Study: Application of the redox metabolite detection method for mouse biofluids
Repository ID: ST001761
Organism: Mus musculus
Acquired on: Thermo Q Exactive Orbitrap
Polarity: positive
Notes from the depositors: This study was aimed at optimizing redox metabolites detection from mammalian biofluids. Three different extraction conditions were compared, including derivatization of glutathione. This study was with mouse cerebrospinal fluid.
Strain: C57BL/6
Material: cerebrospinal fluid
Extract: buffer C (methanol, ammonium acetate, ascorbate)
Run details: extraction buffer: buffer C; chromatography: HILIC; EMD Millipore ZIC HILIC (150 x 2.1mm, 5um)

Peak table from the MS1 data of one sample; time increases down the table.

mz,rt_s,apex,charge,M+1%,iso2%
140.082,910,2.2e4,-,-,-
112.095,910,2.0e4,-,-,-
174.112,910,2.0e4,-,-,-
196.967,910,1.9e4,-,-,-
317.149,912,2.6e4,-,-,-
261.946,912,2.2e4,-,-,-
153.127,913,2.6e4,-,-,-
173.117,913,2.1e4,-,-,-
215.164,915,2.0e4,-,-,-
154.086,916,2.9e4,-,-,-
126.066,916,2.7e4,-,-,-
112.039,916,1.8e4,-,-,-
240.142,918,3.5e4,-,-,-
222.112,918,3.0e4,-,-,-
203.103,918,3.0e4,-,-,-
180.087,918,2.2e4,-,-,-
118.123,918,2.1e4,-,-,-
114.066,918,1.9e4,-,-,-
170.129,918,1.9e4,-,-,-
136.076,918,1.9e4,-,-,-
189.135,919,3.7e4,-,-,-
118.050,919,2.2e4,-,-,-
84.044,919,2.1e4,-,-,-
308.885,921,3.3e4,-,-,-
153.139,921,2.2e4,-,-,-
162.929,922,9.2e4,-,-,-
98.984,922,5.0e4,-,-,-
218.895,922,2.6e4,-,-,-
166.064,922,2.5e4,-,-,-
159.100,922,2.0e4,-,-,-
193.122,924,2.5e4,-,-,-
170.925,924,2.1e4,-,-,-
111.117,924,2.1e4,-,-,-
123.092,924,1.9e4,-,-,-
74.094,925,5.0e4,-,-,-
73.076,925,2.0e4,-,-,-
102.013,925,2.0e4,-,-,-
292.908,925,1.9e4,-,-,-
109.076,925,1.9e4,-,-,-
261.121,927,1.9e4,-,-,-
139.018,928,1.1e5,-,-,-
236.897,928,3.3e4,-,-,-
240.096,928,2.5e4,-,-,-
112.076,928,2.1e4,-,-,-
244.933,930,3.4e4,-,-,-
197.154,930,3.0e4,-,-,-
158.118,930,2.9e4,-,-,-
156.102,931,2.7e4,-,-,-
138.103,931,2.5e4,-,-,-
350.326,931,2.3e4,-,-,-
198.112,933,3.7e4,-,-,-
173.201,933,3.4e4,-,-,-
415.042,933,3.3e4,-,-,-
202.069,933,3.0e4,-,-,-
437.345,933,2.9e4,-,-,-
104.107,933,2.9e4,-,-,-
177.112,933,2.7e4,-,-,-
472.339,933,2.5e4,-,-,-
251.070,933,2.4e4,-,-,-
210.112,933,2.2e4,-,-,-
223.096,933,2.2e4,-,-,-
201.160,933,2.1e4,-,-,-
112.095,933,1.9e4,-,-,-
180.044,933,1.9e4,-,-,-
122.006,934,5.5e4,-,-,-
358.979,934,2.7e4,-,-,-
123.080,934,2.6e4,-,-,-
140.959,934,2.6e4,-,-,-
468.389,934,2.5e4,-,-,-
460.269,934,2.2e4,-,-,-
234.149,934,2.2e4,-,-,-
156.077,934,2.1e4,-,-,-
143.081,934,2.1e4,-,-,-
254.175,934,2.0e4,-,-,-
152.107,934,2.0e4,-,-,-
115.112,936,2.6e4,-,-,-
131.086,936,2.5e4,-,-,-
278.268,936,2.0e4,-,-,-
344.227,936,1.9e4,-,-,-
96.957,937,5.6e4,-,-,-
154.134,937,2.7e4,-,-,-
193.122,937,2.1e4,-,-,-
136.112,937,2.1e4,-,-,-
153.102,937,2.1e4,-,-,-
154.097,939,2.1e4,-,-,-
333.334,939,2.1e4,-,-,-
158.137,939,2.0e4,-,-,-
374.062,940,4.3e4,-,-,-
75.093,940,4.3e4,-,-,-
170.165,940,3.5e4,-,-,-
394.352,940,2.5e4,-,-,-
312.228,940,2.3e4,-,-,-
236.164,940,2.1e4,-,-,-
140.082,940,2.0e4,-,-,-
141.102,942,2.5e4,-,-,-
208.133,942,1.9e4,-,-,-
88.112,942,1.9e4,-,-,-
139.018,943,1.0e5,-,-,-
174.112,943,2.5e4,-,-,-
168.138,945,3.3e4,-,-,-
165.139,945,2.8e4,-,-,-
203.143,945,2.3e4,-,-,-
126.091,945,2.3e4,-,-,-
217.107,945,2.2e4,-,-,-
84.044,945,2.1e4,-,-,-
152.071,945,2.0e4,-,-,-
144.175,945,1.9e4,-,-,-
214.032,946,3.3e4,-,-,-
449.366,946,3.3e4,-,-,-
220.133,946,2.6e4,-,-,-
251.046,946,2.5e4,-,-,-
121.076,946,2.1e4,-,-,-
182.024,946,1.9e4,-,-,-
164.136,948,2.4e4,-,-,-
294.206,948,2.0e4,-,-,-
113.071,948,1.9e4,-,-,-
139.018,949,1.0e5,-,-,-
140.118,949,2.6e4,-,-,-
248.124,949,2.4e4,-,-,-
156.077,949,1.9e4,-,-,-
91.054,949,1.9e4,-,-,-
159.100,949,1.8e4,-,-,-
206.067,951,3.3e4,-,-,-
457.157,951,2.2e4,-,-,-
685.202,952,2.9e4,-,-,-
226.097,952,2.1e4,-,-,-
238.180,954,3.2e4,-,-,-
309.227,954,2.7e4,-,-,-
155.154,954,2.6e4,-,-,-
570.456,954,2.6e4,-,-,-
101.107,954,2.4e4,-,-,-
89.107,954,2.2e4,-,-,-
539.163,954,2.0e4,-,-,-
444.331,955,2.7e4,-,-,-
212.164,955,2.3e4,-,-,-
210.112,955,2.2e4,-,-,-
124.076,957,1.9e4,-,-,-
126.128,960,2.4e4,-,-,-
170.129,960,2.1e4,-,-,-
142.134,960,2.0e4,-,-,-
155.081,960,1.9e4,-,-,-
127.050,960,1.9e4,-,-,-
137.071,960,1.9e4,-,-,-
127.123,961,2.6e4,-,-,-
273.253,963,2.3e4,-,-,-
364.136,963,2.0e4,-,-,-
123.092,964,1.9e4,-,-,-
292.908,964,1.9e4,-,-,-
250.051,966,2.7e4,-,-,-
200.201,966,2.5e4,-,-,-
213.185,966,1.9e4,-,-,-
159.065,967,2.4e4,-,-,-
300.201,967,2.2e4,-,-,-
196.105,967,1.9e4,-,-,-
98.984,971,4.6e4,-,-,-
170.118,971,2.8e4,-,-,-
74.079,971,2.6e4,-,-,-
118.123,971,2.3e4,-,-,-
180.110,971,2.2e4,-,-,-
89.071,971,2.0e4,-,-,-
230.175,972,2.4e4,-,-,-
173.117,972,2.2e4,-,-,-
140.082,972,2.0e4,-,-,-
247.226,975,2.2e4,-,-,-
183.168,978,4.6e4,-,-,-
98.984,978,4.5e4,-,-,-
278.269,978,2.3e4,-,-,-
164.136,978,1.9e4,-,-,-
190.050,980,2.4e4,-,-,-
358.980,980,2.1e4,-,-,-
360.362,980,1.9e4,-,-,-
191.128,981,2.3e4,-,-,-
136.076,981,2.0e4,-,-,-
121.076,981,1.9e4,-,-,-
129.139,983,2.2e4,-,-,-
189.148,983,2.2e4,-,-,-
403.305,984,2.5e4,-,-,-
294.122,984,1.9e4,-,-,-
112.095,984,1.8e4,-,-,-
168.158,986,2.4e4,-,-,-
208.133,986,2.3e4,-,-,-
154.050,986,1.9e4,-,-,-
114.066,987,2.2e4,-,-,-
539.163,987,1.9e4,-,-,-
139.018,989,1.1e5,-,-,-
208.191,989,2.9e4,-,-,-
121.101,989,2.2e4,-,-,-
155.070,989,2.1e4,-,-,-
113.071,989,1.9e4,-,-,-
136.950,990,9.7e4,-,-,-
129.066,990,3.9e4,-,-,-
118.123,990,2.7e4,-,-,-
173.154,990,2.4e4,-,-,-
123.092,990,2.3e4,-,-,-
221.074,990,2.2e4,-,-,-
153.139,990,2.2e4,-,-,-
380.336,990,2.1e4,-,-,-
137.046,990,1.9e4,-,-,-
177.112,990,1.9e4,-,-,-
109.076,990,1.9e4,-,-,-
